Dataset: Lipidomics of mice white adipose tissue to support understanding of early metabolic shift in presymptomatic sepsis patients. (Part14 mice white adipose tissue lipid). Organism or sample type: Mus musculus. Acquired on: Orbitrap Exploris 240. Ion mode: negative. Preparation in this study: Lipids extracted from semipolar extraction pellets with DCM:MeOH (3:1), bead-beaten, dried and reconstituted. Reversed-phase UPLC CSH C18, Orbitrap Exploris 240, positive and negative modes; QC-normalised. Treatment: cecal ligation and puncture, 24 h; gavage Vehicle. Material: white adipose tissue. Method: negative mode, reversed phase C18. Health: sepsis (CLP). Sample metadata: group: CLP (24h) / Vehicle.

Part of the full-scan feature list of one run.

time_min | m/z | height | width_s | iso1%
1.81 | 516.079 | 2.9e5 | 4 | 46
1.81 | 506.050 | 2.6e5 | 4 | 41
1.81 | 485.964 | 2.6e5 | 4 | 26
1.81 | 552.009 | 2.1e5 | 4 | 34
1.82 | 581.994 | 3.3e5 | 5 | 45
1.82 | 563.069 | 2.8e5 | 4 | 43
1.82 | 592.023 | 1.6e5 | 5 | 38
1.82 | 209.834 | 1.5e5 | 30 | -
1.84 | 626.002 | 3.2e5 | 5 | 50
1.84 | 607.077 | 2.7e5 | 5 | 45
1.84 | 459.116 | 2.0e5 | 3 | 24
1.87 | 446.085 | 1.2e6 | 4 | 17
1.87 | 579.480 | 4.2e5 | 3 | 37
1.87 | 450.079 | 3.3e5 | 4 | 25
1.87 | 420.137 | 2.8e5 | 4 | 22
1.87 | 447.063 | 2.8e5 | 3 | 36
1.87 | 408.113 | 1.7e5 | 4 | 24
1.87 | 283.264 | 1.6e5 | 5 | 22
1.88 | 401.212 | 3.1e5 | 4 | 29
1.88 | 414.102 | 2.9e5 | 4 | 23
1.88 | 225.897 | 2.4e5 | 32 | -
1.89 | 666.005 | 2.3e5 | 3 | 42
1.91 | 636.349 | 2.3e5 | 5 | 31
1.91 | 698.319 | 1.9e5 | 5 | 33
1.93 | 438.059 | 4.9e5 | 4 | 22
1.93 | 412.124 | 2.1e5 | 4 | 24
1.97 | 596.010 | 5.8e5 | 5 | 44
1.97 | 606.038 | 3.3e5 | 5 | 47
1.97 | 436.124 | 3.2e5 | 9 | -
1.97 | 655.976 | 2.5e5 | 4 | -
1.97 | 472.100 | 2.1e5 | 9 | -
1.97 | 657.974 | 1.6e5 | 3 | 59
1.98 | 577.084 | 6.4e5 | 3 | 39
1.98 | 637.052 | 2.7e5 | 4 | -
1.98 | 474.097 | 2.4e5 | 6 | -
1.98 | 585.981 | 2.1e5 | 3 | 40
1.99 | 720.092 | 2.7e5 | 4 | 73
1.99 | 738.015 | 2.1e5 | 5 | 69
2.00 | 203.087 | 1.1e6 | 3 | -
2.00 | 695.976 | 7.5e5 | 4 | 41
2.00 | 730.039 | 6.2e5 | 5 | 62
2.00 | 683.006 | 4.9e5 | 5 | 50
2.00 | 371.066 | 4.3e5 | 4 | 31
2.00 | 203.074 | 3.8e5 | 3 | -
2.00 | 658.004 | 3.6e5 | 5 | 56
2.00 | 299.026 | 3.2e5 | 4 | -
2.00 | 748.045 | 3.0e5 | 5 | 51
2.00 | 719.091 | 3.0e5 | 4 | -
2.00 | 724.006 | 2.9e5 | 4 | -
2.00 | 201.071 | 2.6e5 | 3 | -
2.00 | 666.062 | 1.9e5 | 5 | -
2.00 | 714.035 | 1.8e5 | 4 | -
2.00 | 706.005 | 1.7e5 | 3 | -
2.01 | 1141.240 | 1.1e6 | 3 | 110
2.01 | 720.011 | 1.1e6 | 5 | 58
2.01 | 297.047 | 9.1e5 | 4 | 23
2.01 | 668.033 | 7.4e5 | 6 | 54
2.01 | 607.137 | 5.7e5 | 3 | 40
2.01 | 701.086 | 4.9e5 | 5 | 53
2.01 | 678.061 | 4.3e5 | 5 | 57
2.01 | 699.971 | 4.2e5 | 4 | 47
2.01 | 561.131 | 3.9e5 | 5 | -
2.01 | 695.109 | 3.6e5 | 4 | 66
2.01 | 1123.193 | 3.3e5 | 3 | -
2.01 | 1122.193 | 2.8e5 | 3 | -
2.01 | 667.116 | 2.7e5 | 5 | 57
2.01 | 1159.169 | 2.0e5 | 3 | -
2.01 | 678.254 | 1.8e5 | 3 | -
2.01 | 697.047 | 1.7e5 | 6 | -
2.01 | 563.130 | 1.7e5 | 3 | -
2.01 | 762.058 | 1.6e5 | 7 | 59
2.02 | 225.025 | 1.0e6 | 4 | -
2.02 | 548.297 | 4.1e5 | 4 | 25
2.02 | 610.267 | 3.8e5 | 5 | 27
2.02 | 623.109 | 3.7e5 | 5 | 45
2.02 | 562.132 | 2.9e5 | 4 | -
2.02 | 693.136 | 2.6e5 | 4 | -
2.02 | 693.034 | 2.4e5 | 6 | 71
2.02 | 694.110 | 1.8e5 | 5 | -
2.02 | 618.057 | 1.8e5 | 3 | -
2.03 | 962.290 | 3.7e5 | 3 | 86
2.03 | 772.086 | 1.6e5 | 3 | -
2.03 | 934.339 | 1.6e5 | 3 | 59
2.04 | 488.074 | 5.1e5 | 3 | 22
2.04 | 952.263 | 3.4e5 | 3 | 94
2.04 | 889.369 | 3.0e5 | 3 | 80
2.04 | 492.069 | 1.5e5 | 3 | -
2.05 | 464.163 | 8.5e5 | 4 | 23
2.05 | 474.192 | 5.0e5 | 3 | 19
2.05 | 523.062 | 4.3e5 | 5 | 47
2.05 | 445.239 | 4.0e5 | 4 | 25
2.07 | 417.244 | 1.7e5 | 4 | -
2.09 | 502.138 | 1.7e5 | 5 | 28
2.10 | 341.049 | 2.6e5 | 4 | -
2.10 | 229.874 | 1.8e5 | 7 | -
2.10 | 229.921 | 1.7e5 | 6 | -
2.11 | 219.845 | 6.4e5 | 5 | -
2.11 | 221.842 | 4.0e5 | 6 | -
2.11 | 207.837 | 3.1e5 | 5 | -
2.11 | 205.840 | 3.1e5 | 5 | -
